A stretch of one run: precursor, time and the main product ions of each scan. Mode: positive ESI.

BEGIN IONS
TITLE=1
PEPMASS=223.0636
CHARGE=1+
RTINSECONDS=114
209.0134 100
77.0797 21
112.9093 20
181.9072 20
END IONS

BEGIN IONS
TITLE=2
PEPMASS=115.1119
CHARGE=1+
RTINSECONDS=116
91.0582 100
90.9485 18
96.9960 17
95.0166 7
92.0580 6
108.9592 5
81.0011 4
93.0373 4
52.9608 4
87.9808 4
50.0559 3
93.9357 3
END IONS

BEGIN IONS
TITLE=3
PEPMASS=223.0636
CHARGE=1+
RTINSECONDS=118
209.0139 100
130.1066 23
138.1089 22
68.9594 22
56.8972 22
160.9452 20
83.0697 20
101.8901 20
209.0386 20
161.1879 19
END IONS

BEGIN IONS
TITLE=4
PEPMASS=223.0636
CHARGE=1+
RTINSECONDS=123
173.5265 100
173.5170 48
209.0133 47
85.5665 11
68.2410 10
54.2129 10
175.2450 10
79.9001 10
130.1505 10
69.1694 10
90.4688 10
196.6012 10
END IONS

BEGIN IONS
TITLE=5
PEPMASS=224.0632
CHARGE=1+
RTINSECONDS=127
209.0132 100
187.0954 54
153.0287 53
56.0161 49
132.9854 42
END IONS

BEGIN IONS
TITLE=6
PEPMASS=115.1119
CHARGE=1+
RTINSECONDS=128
91.0577 100
96.9960 20
90.9485 17
93.0374 9
81.0009 9
95.0166 8
108.9590 5
80.9983 4
94.0588 4
END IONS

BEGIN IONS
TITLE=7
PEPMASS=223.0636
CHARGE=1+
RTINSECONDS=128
209.0133 100
185.8263 27
200.0770 26
88.8653 26
187.9379 26
184.7842 23
161.9935 22
51.0567 22
122.0572 22
END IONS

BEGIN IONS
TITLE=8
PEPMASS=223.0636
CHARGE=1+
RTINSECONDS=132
173.5228 100
209.0136 78
135.2452 15
50.9256 15
118.3001 15
79.9172 14
61.3988 14
135.3205 14
73.4504 13
END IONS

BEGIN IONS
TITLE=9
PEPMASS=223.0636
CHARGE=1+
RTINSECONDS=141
209.0126 100
197.8341 32
73.0325 29
89.8702 28
189.9529 28
138.8916 27
END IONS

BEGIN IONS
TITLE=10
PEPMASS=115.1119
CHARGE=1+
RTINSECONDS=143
91.0576 100
90.9485 21
96.9959 15
81.0008 6
108.9588 5
95.0166 5
END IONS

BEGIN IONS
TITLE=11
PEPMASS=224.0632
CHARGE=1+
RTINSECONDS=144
209.0132 100
155.9762 74
199.9373 70
152.8672 63
149.0683 58
54.9813 57
154.8852 56
52.9537 53
END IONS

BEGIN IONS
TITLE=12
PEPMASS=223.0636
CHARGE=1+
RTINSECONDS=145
209.0134 100
95.8745 22
164.0698 21
51.0463 18
92.1163 18
81.1025 18
END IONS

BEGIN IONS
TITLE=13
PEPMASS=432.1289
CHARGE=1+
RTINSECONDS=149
188.0232 100
206.0339 41
170.0139 21
301.0709 20
259.0626 9
144.0345 8
213.0562 4
230.0349 4
162.0447 3
END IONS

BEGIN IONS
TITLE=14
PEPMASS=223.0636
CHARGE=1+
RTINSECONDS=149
209.0131 100
93.8731 28
102.0513 24
168.9709 22
194.9372 22
181.0352 21
END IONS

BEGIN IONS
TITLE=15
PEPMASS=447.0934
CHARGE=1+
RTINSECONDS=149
226.0402 100
158.9980 53
200.0245 31
244.0506 23
229.0271 17
185.0389 15
198.0468 13
170.0514 11
218.0365 9
175.0175 6
201.0329 5
157.0068 4
140.9881 4
183.0228 4
262.0627 3
185.0142 3
432.9430 3
177.0088 3
219.0445 3
END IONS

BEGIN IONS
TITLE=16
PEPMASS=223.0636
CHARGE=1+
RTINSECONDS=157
173.5209 100
115.7286 20
209.0129 19
161.3667 19
213.6592 19
82.1798 18
119.2474 18
207.3293 18
180.3475 17
168.8280 17
54.8966 17
56.2218 17
172.5590 16
123.6557 16
51.3837 16
58.6612 16
51.6528 16
51.4499 16
END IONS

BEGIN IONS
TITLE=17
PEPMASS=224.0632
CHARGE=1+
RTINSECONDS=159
209.0125 100
156.0810 46
66.0714 43
149.0241 43
90.0312 41
84.9619 39
END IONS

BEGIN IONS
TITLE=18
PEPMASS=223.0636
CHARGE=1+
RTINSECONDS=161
209.0132 100
50.9874 20
143.1128 18
129.0661 18
88.8928 16
END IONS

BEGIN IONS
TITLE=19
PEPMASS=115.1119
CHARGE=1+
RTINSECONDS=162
91.0582 100
90.9485 19
96.9960 17
95.0167 9
81.0008 8
92.0577 6
52.9427 4
108.9591 4
86.0317 4
END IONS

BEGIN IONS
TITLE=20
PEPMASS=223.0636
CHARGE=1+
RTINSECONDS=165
209.0134 100
105.1178 23
179.8199 22
78.0105 22
END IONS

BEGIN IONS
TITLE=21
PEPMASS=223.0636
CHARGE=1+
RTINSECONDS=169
209.0131 100
91.0580 23
160.1986 18
79.9521 17
END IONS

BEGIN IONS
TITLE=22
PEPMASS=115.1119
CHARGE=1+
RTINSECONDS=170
91.0582 100
90.9485 22
96.9961 18
95.0166 13
92.0577 6
108.8618 5
67.0355 4
90.9456 4
END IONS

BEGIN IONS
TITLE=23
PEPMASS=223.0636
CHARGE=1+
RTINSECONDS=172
209.0130 100
128.0614 30
65.0140 30
91.0582 28
107.1001 24
END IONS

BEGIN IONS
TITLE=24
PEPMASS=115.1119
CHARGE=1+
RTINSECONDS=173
91.0582 100
90.9483 17
96.9957 14
108.9590 10
95.0167 9
81.0010 6
END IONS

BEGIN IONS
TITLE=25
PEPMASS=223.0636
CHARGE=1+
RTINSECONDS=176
173.5220 100
209.0138 79
131.3532 24
139.9877 23
91.6074 23
106.5166 21
103.4626 20
106.3231 20
128.1723 20
142.1978 20
196.3204 20
51.3770 19
56.4809 19
208.3348 18
54.4692 18
72.3513 18
52.6989 17
END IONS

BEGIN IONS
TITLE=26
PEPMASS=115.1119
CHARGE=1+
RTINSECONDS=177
91.0582 100
95.0168 17
90.9485 16
96.9959 15
81.0008 6
108.9589 5
93.0373 4
112.0510 4
END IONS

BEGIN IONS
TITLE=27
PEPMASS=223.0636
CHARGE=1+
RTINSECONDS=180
209.0134 100
133.9395 25
103.1009 24
103.1047 21
END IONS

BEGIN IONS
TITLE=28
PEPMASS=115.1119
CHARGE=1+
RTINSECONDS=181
91.0582 100
90.9486 23
95.0168 18
96.9960 14
81.0009 8
108.9590 7
106.0517 4
92.0579 4
67.0125 4
59.9936 3
END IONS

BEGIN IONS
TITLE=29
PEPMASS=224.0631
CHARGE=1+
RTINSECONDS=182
209.0131 100
81.9530 83
149.1015 70
60.0368 68
81.9204 67
52.9342 65
END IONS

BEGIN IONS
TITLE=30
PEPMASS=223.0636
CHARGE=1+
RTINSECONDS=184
209.0128 100
152.1334 61
178.0816 58
154.0413 48
219.8958 47
END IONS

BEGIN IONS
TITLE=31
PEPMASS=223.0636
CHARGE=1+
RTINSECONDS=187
173.5197 100
209.0127 67
172.3452 22
135.8320 21
131.4188 20
170.8968 20
89.4673 19
63.7834 19
83.5998 18
END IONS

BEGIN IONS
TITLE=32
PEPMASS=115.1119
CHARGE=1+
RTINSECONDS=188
91.0577 100
90.9486 17
96.9957 13
81.0008 8
92.0578 6
95.0165 5
82.9784 4
END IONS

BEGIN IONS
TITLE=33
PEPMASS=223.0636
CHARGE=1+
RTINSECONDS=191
209.0136 100
57.0300 20
91.0580 19
121.1312 18
108.1089 16
END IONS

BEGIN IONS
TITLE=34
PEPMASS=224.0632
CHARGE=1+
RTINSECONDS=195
209.0127 100
141.0642 54
88.9333 49
84.9254 48
96.0206 46
END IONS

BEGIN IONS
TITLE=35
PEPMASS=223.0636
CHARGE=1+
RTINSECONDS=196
209.0132 100
127.9898 22
117.1240 21
61.0722 21
155.9521 20
57.0139 19
202.9412 18
END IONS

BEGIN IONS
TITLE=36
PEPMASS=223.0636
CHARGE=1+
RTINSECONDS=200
209.0127 100
212.8531 30
84.8649 29
164.9857 29
66.0877 27
130.9545 25
END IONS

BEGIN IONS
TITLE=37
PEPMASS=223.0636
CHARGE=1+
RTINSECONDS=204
173.5207 100
209.0132 75
127.4311 18
148.3766 17
169.1571 16
108.1628 16
59.5148 16
61.0261 14
54.5742 14
END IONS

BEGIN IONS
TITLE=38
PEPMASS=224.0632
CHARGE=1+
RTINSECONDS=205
173.5225 100
209.0130 13
222.1638 11
116.9833 10
60.1966 10
119.6521 10
61.1194 10
104.5826 10
62.2630 10
62.3034 9
93.6329 9
57.6599 9
END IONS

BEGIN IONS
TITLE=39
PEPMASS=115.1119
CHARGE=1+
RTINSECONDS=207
91.0582 100
90.9484 26
95.0167 12
108.9590 11
81.0010 8
96.9962 7
98.1277 6
53.8932 4
END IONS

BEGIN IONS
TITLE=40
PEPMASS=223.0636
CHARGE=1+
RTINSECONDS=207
209.0132 100
165.1178 22
89.9946 21
207.8982 20
END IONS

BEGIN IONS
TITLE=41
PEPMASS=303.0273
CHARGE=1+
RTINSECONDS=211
229.0273 100
131.9745 42
158.9992 39
175.0179 33
157.0073 27
160.0070 25
115.9801 12
173.0022 10
149.9856 7
201.0323 7
213.0335 7
203.0129 6
51.9143 6
67.9976 6
82.9112 6
216.8172 6
140.0043 5
79.0647 5
143.9753 5
60.0640 5
END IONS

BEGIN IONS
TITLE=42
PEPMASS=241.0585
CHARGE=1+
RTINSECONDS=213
169.9340 100
112.0079 96
112.0917 52
95.9898 46
101.1404 46
END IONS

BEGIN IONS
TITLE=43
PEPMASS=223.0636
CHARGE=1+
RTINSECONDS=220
209.0128 100
65.0482 33
74.0980 29
189.2365 29
67.0315 29
END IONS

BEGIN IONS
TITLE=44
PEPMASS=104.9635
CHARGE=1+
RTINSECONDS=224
91.0577 100
95.0501 19
86.9934 9
90.9483 5
81.0008 5
52.9791 4
END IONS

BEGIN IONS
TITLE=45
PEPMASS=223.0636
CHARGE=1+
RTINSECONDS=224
209.0132 100
152.9697 62
93.9327 57
64.0497 55
111.0993 52
END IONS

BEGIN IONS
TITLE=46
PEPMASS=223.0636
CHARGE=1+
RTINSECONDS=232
173.5250 100
209.0124 21
71.5519 15
130.1942 12
163.6487 12
65.4578 11
73.9826 11
55.5663 11
91.7276 11
80.2472 11
END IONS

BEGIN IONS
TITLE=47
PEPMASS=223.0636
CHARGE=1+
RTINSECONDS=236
209.0135 100
148.0447 32
174.1591 30
137.0349 24
END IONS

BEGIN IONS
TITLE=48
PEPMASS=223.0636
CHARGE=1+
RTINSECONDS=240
209.0129 100
140.9723 60
186.8437 58
61.9214 57
END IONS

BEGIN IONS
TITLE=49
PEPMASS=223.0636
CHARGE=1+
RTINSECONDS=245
173.5256 100
209.0129 26
126.4666 21
57.5542 20
129.1780 19
101.8645 19
124.6938 18
113.9618 18
63.8510 18
54.8743 17
52.6795 17
END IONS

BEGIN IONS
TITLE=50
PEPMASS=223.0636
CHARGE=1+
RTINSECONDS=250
208.2516 100
116.8633 92
150.9871 88
92.9369 86
202.7982 85
94.0089 73
END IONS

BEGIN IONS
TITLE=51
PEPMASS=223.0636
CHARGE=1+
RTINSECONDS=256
209.0130 100
145.8874 78
62.0452 69
175.0316 67
END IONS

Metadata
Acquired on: Thermo Fusion
Run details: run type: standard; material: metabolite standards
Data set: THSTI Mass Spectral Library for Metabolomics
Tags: metabolomics, standards
Repository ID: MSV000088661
